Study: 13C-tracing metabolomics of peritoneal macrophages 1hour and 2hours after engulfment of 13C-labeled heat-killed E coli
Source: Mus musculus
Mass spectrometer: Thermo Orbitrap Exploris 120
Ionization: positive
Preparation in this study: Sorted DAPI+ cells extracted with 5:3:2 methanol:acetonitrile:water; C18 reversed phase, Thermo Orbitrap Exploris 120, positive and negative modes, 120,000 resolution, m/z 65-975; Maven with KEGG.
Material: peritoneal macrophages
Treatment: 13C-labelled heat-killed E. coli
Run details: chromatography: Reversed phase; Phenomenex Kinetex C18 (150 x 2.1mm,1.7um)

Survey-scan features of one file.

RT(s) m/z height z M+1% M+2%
114 100.510 5.5e5 - - -
114 156.991 4.5e5 - - -
114 158.986 1.9e5 - - -
114 229.141 1.2e5 - - -
114 791.563 8.9e4 - - -
114 302.305 6.7e4 - - -
114 212.164 6.6e4 - - -
114 346.230 5.9e4 - - -
114 252.973 5.1e4 - - -
114 174.957 1.6e5 - - -
114 117.960 1.4e5 - - -
114 184.485 1.2e5 - - -
114 207.159 1.1e5 - - -
114 390.285 1.0e5 - - -
114 331.248 8.7e4 - - -
114 411.304 7.1e4 - - -
114 360.275 7.1e4 - - -
114 251.162 6.6e4 - - -
114 221.190 4.1e4 - - -
114 185.983 3.8e4 - - -
114 367.209 6.9e5 1 23 -
114 139.988 4.2e5 - - -
114 327.217 4.2e5 1 17 -
114 115.964 3.5e5 - - -
114 371.240 1.6e5 - - -
114 313.237 1.1e5 1 29 -
114 482.361 9.9e4 - - -
114 269.211 6.7e4 - - -
114 310.162 5.4e4 - - -
114 279.019 5.1e4 - - -
114 231.195 4.1e4 - - -
114 213.983 3.9e4 - - -
114 197.117 3.8e4 - - -
114 378.248 3.7e4 - - -
115 349.259 1.9e5 1 26 -
115 100.014 8.0e4 - - -
115 223.130 4.5e4 - - -
115 268.063 4.3e4 - - -
115 294.000 3.8e4 - - -
115 90.507 7.3e5 - - -
